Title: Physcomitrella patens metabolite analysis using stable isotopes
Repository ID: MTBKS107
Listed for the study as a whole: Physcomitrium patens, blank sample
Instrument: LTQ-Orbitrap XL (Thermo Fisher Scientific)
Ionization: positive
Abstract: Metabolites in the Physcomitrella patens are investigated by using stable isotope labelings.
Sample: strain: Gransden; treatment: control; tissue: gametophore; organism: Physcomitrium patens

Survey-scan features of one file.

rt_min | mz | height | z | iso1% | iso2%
23.22 | 1454.822 | 1.0e5 | 1 | 13 | -
23.22 | 1100.255 | 1.0e5 | 1 | 99 | -
23.22 | 492.317 | 9.9e4 | 1 | 29 | -
23.22 | 1103.854 | 8.5e4 | 1 | 36 | 15
23.22 | 1103.654 | 7.8e4 | 1 | 39 | -
23.22 | 1104.054 | 7.6e4 | 1 | 12 | -
23.22 | 1104.255 | 6.9e4 | - | - | -
23.22 | 1455.156 | 6.8e4 | - | - | -
23.22 | 1111.260 | 4.7e4 | - | - | -
23.22 | 1111.460 | 4.5e4 | - | - | -
23.22 | 1111.660 | 4.4e4 | - | - | -
23.22 | 1111.060 | 3.9e4 | 1 | 61 | -
23.22 | 1454.321 | 3.8e4 | 3 | 246 | -
23.22 | 1100.055 | 3.1e4 | - | - | -
23.22 | 113.133 | 2.6e4 | - | - | -
23.22 | 1110.860 | 2.4e4 | - | - | -
23.22 | 621.255 | 2.3e4 | 1 | 37 | -
23.22 | 1254.980 | 2.0e4 | - | - | -
23.22 | 1254.838 | 1.8e4 | - | - | -
23.22 | 1103.253 | 1.8e4 | - | - | -
23.22 | 1255.123 | 1.8e4 | - | - | -
23.22 | 1255.266 | 1.6e4 | - | - | -
23.22 | 1255.409 | 1.5e4 | - | - | -
23.22 | 1457.492 | 1.4e4 | - | - | -
23.26 | 404.182 | 2.5e4 | - | - | -
23.26 | 576.301 | 1.6e4 | 1 | 38 | -
23.31 | 623.271 | 1.6e4 | - | - | -
23.35 | 430.244 | 9.9e4 | 1 | 20 | -
23.35 | 457.207 | 5.1e4 | 1 | 26 | -
23.35 | 415.160 | 2.1e4 | - | - | -
23.35 | 450.197 | 1.6e4 | - | - | -
23.39 | 318.139 | 8.7e4 | 2 | 35 | -
23.39 | 325.103 | 3.0e4 | - | - | -
23.39 | 492.244 | 2.3e4 | - | - | -
23.44 | 651.266 | 1.3e5 | 1 | 30 | 5
23.44 | 434.196 | 8.8e4 | 1 | 19 | -
23.44 | 722.303 | 3.4e4 | 1 | 43 | -
23.44 | 423.186 | 1.9e4 | - | - | -
23.44 | 119.014 | 1.6e4 | - | - | -
23.44 | 107.070 | 1.6e4 | - | - | -
23.48 | 440.213 | 9.5e4 | 1 | 19 | -
23.48 | 110.020 | 9.0e4 | - | - | -
23.48 | 405.176 | 6.2e4 | 1 | 15 | -
23.48 | 319.139 | 5.4e4 | - | - | -
23.48 | 231.050 | 5.2e4 | - | - | -
23.48 | 323.206 | 4.4e4 | - | - | -
23.48 | 199.180 | 3.1e4 | - | - | -
23.48 | 301.128 | 2.6e4 | - | - | -
23.48 | 216.551 | 2.2e4 | - | - | -
23.53 | 267.144 | 1.5e4 | - | - | -
23.53 | 466.192 | 1.4e4 | - | - | -
23.57 | 475.217 | 1.9e4 | - | - | -
23.57 | 511.292 | 1.7e4 | - | - | -
23.61 | 225.149 | 1.0e5 | 1 | 11 | -
23.61 | 455.191 | 4.2e4 | 1 | 21 | -
23.61 | 437.180 | 2.5e4 | - | - | -
23.61 | 404.155 | 2.3e4 | - | - | -
23.61 | 179.143 | 2.1e4 | - | - | -
23.61 | 568.148 | 2.1e4 | - | - | -
23.66 | 171.149 | 1.3e5 | 1 | 9 | -
23.66 | 172.133 | 1.1e5 | 1 | 9 | -
23.66 | 426.233 | 6.4e4 | 1 | 19 | -
23.66 | 409.207 | 5.4e4 | 1 | 20 | -
23.66 | 217.191 | 4.2e4 | 1 | 13 | -
23.70 | 391.196 | 5.3e4 | 1 | 15 | -
23.70 | 318.139 | 2.4e4 | - | - | -
23.74 | 778.219 | 5.6e4 | 1 | 28 | -
23.74 | 436.172 | 5.1e4 | 1 | 20 | -
23.74 | 374.145 | 4.2e4 | - | - | -
23.78 | 149.045 | 8.2e4 | - | - | -
23.78 | 251.185 | 3.5e4 | 1 | 11 | -
23.78 | 452.213 | 3.4e4 | 1 | 19 | -
23.78 | 431.676 | 2.3e4 | 2 | 43 | -
23.78 | 850.277 | 1.8e4 | 1 | 34 | -
23.78 | 635.243 | 1.6e4 | - | - | -
23.78 | 635.301 | 1.4e4 | 1 | 41 | -
23.86 | 652.298 | 1.4e5 | 1 | 35 | 7
23.86 | 412.218 | 1.7e4 | - | - | -
23.86 | 635.253 | 1.5e4 | 1 | 33 | -
23.86 | 571.087 | 1.5e4 | - | - | -
23.86 | 1397.576 | 1.4e4 | - | - | -
23.90 | 1117.661 | 1.1e5 | 1 | 95 | 7
23.90 | 1117.460 | 4.6e4 | - | - | -
23.90 | 680.329 | 3.2e4 | 1 | 38 | -
23.90 | 365.612 | 2.7e4 | - | - | -
23.90 | 395.191 | 2.6e4 | 1 | 15 | -
23.90 | 617.261 | 2.2e4 | 1 | 38 | -
23.90 | 1104.055 | 2.0e4 | - | - | -
23.90 | 657.253 | 1.9e4 | 1 | 50 | -
23.90 | 1397.075 | 1.7e4 | 1 | 69 | -
23.90 | 386.217 | 1.6e4 | 1 | 22 | -
23.90 | 124.252 | 1.5e4 | - | - | -
23.90 | 124.229 | 1.5e4 | - | - | -
23.90 | 1103.654 | 1.5e4 | 1 | 49 | -
23.90 | 353.121 | 1.4e4 | 2 | 34 | -
23.94 | 345.099 | 3.2e4 | - | - | -
23.94 | 1103.855 | 1.5e4 | - | - | -
23.94 | 1104.254 | 1.5e4 | - | - | -
23.98 | 377.174 | 7.8e4 | 1 | 15 | -
23.98 | 366.176 | 4.2e4 | 1 | 12 | -
23.98 | 600.343 | 1.6e4 | - | - | -
24.02 | 335.113 | 2.9e4 | - | - | -
24.02 | 231.050 | 1.6e4 | - | - | -
24.14 | 102.091 | 1.3e5 | - | - | -
24.14 | 651.266 | 4.7e4 | 1 | 34 | -
24.14 | 1100.655 | 2.3e4 | 1 | 27 | -
24.14 | 382.171 | 1.5e4 | - | - | -
24.18 | 1114.261 | 6.4e4 | - | - | -
24.18 | 1393.076 | 3.8e4 | 2 | 99 | -
24.18 | 1392.825 | 2.4e4 | 2 | 163 | -
24.18 | 123.874 | 2.3e4 | - | - | -
24.18 | 1101.056 | 2.2e4 | - | - | -
24.18 | 123.852 | 2.1e4 | - | - | -
24.18 | 123.896 | 2.0e4 | - | - | -
24.18 | 1100.455 | 2.0e4 | 1 | 33 | -
24.18 | 1100.855 | 2.0e4 | - | - | -
24.18 | 123.918 | 1.7e4 | - | - | -
24.18 | 1101.256 | 1.6e4 | - | - | -
24.22 | 553.301 | 1.6e4 | - | - | -
24.35 | 649.250 | 1.5e4 | 1 | 42 | -
24.40 | 202.144 | 3.3e4 | - | - | -
24.44 | 736.209 | 3.3e4 | 1 | 28 | 5
24.44 | 304.175 | 2.5e4 | 1 | 14 | -
24.48 | 461.238 | 8.0e4 | 1 | 21 | -
24.48 | 478.265 | 2.3e4 | - | - | -
24.65 | 102.091 | 1.1e5 | - | - | -
24.65 | 110.020 | 8.1e4 | - | - | -
24.65 | 428.228 | 2.9e4 | - | - | -
24.65 | 561.302 | 1.8e4 | 1 | 26 | -
24.69 | 635.246 | 2.0e4 | 1 | 42 | 43
24.69 | 367.598 | 1.6e4 | 2 | 31 | -
24.69 | 427.619 | 1.5e4 | - | - | -
24.72 | 365.612 | 3.3e4 | 2 | 37 | -
24.72 | 635.291 | 2.0e4 | 1 | 37 | -
24.72 | 344.595 | 1.4e4 | - | - | -
24.76 | 309.108 | 9.4e4 | 1 | 15 | -
24.76 | 149.956 | 1.7e4 | - | - | -
24.76 | 635.233 | 1.5e4 | 1 | 36 | -
24.76 | 635.309 | 1.4e4 | - | - | -
24.76 | 303.884 | 1.4e4 | - | - | -
24.80 | 652.298 | 1.0e5 | 1 | 34 | 4
24.80 | 617.260 | 2.5e4 | 1 | 39 | -
24.80 | 635.299 | 1.9e4 | 1 | 39 | -
24.84 | 345.099 | 4.0e4 | 2 | 33 | -
24.84 | 689.190 | 2.4e4 | 1 | 51 | -
24.84 | 657.253 | 2.2e4 | 1 | 31 | -
24.84 | 680.329 | 2.2e4 | 1 | 35 | -
24.84 | 734.188 | 1.7e4 | 1 | 31 | -
24.84 | 337.113 | 1.5e4 | 2 | 58 | -
24.91 | 710.302 | 3.3e4 | 1 | 40 | -
24.91 | 367.139 | 1.9e4 | - | - | -
24.95 | 149.045 | 1.0e5 | - | - | -
24.95 | 360.228 | 4.1e4 | - | - | -
24.95 | 651.266 | 1.9e4 | 1 | 39 | -
24.95 | 282.222 | 1.8e4 | - | - | -
24.95 | 269.226 | 1.6e4 | - | - | -
25.03 | 422.670 | 6.2e4 | 2 | 43 | -
25.12 | 368.192 | 4.3e4 | 1 | 15 | -
25.16 | 171.149 | 1.2e5 | - | - | -
25.16 | 418.244 | 5.9e4 | 1 | 22 | -
25.16 | 436.342 | 2.7e4 | 1 | 30 | -
25.16 | 213.149 | 1.6e4 | - | - | -
25.16 | 375.201 | 1.4e4 | - | - | -
25.21 | 158.003 | 1.3e5 | - | - | -
25.21 | 732.324 | 2.9e4 | 1 | 35 | -
25.21 | 392.228 | 1.7e4 | - | - | -
25.25 | 112.018 | 2.7e4 | - | - | -
25.29 | 557.259 | 1.1e5 | 1 | 29 | 3
25.29 | 666.333 | 3.3e4 | 1 | 34 | -
25.33 | 474.234 | 8.4e4 | 1 | 18 | -
25.33 | 110.020 | 8.3e4 | - | - | -
25.33 | 191.143 | 7.2e4 | 1 | 10 | -
25.33 | 439.196 | 5.2e4 | 1 | 23 | -
25.33 | 249.061 | 2.0e4 | - | - | -
25.33 | 403.160 | 1.9e4 | - | - | -
25.38 | 102.091 | 1.2e5 | - | - | -
25.42 | 244.264 | 6.1e4 | 1 | 11 | -
25.42 | 252.046 | 2.2e4 | - | - | -
25.42 | 187.115 | 1.8e4 | - | - | -
25.42 | 278.046 | 1.8e4 | - | - | -
25.42 | 391.102 | 1.7e4 | - | - | -
25.46 | 190.071 | 9.0e4 | 1 | 5 | 7
25.46 | 306.999 | 6.5e4 | 1 | 9 | 7
25.46 | 386.015 | 5.0e4 | 1 | 21 | 12
25.46 | 302.020 | 4.9e4 | 1 | 10 | -
25.46 | 167.055 | 4.6e4 | - | - | -
25.46 | 357.062 | 3.8e4 | 1 | 14 | -
25.46 | 150.044 | 2.0e4 | - | - | -
25.46 | 265.972 | 1.9e4 | - | - | -
25.46 | 333.104 | 1.6e4 | 1 | 24 | -
25.50 | 335.134 | 7.1e4 | 1 | 14 | -
25.50 | 539.249 | 6.7e4 | 1 | 25 | -
25.50 | 291.195 | 3.4e4 | 1 | 14 | -
25.50 | 305.066 | 2.2e4 | 1 | 12 | -
25.50 | 463.126 | 1.7e4 | 1 | 25 | -
25.63 | 1110.652 | 1.5e4 | 1 | 93 | -
25.67 | 651.266 | 2.9e4 | 1 | 31 | -
25.72 | 520.348 | 3.9e4 | 1 | 25 | -
25.72 | 113.964 | 2.4e4 | - | - | -
25.76 | 171.149 | 1.2e5 | - | - | -
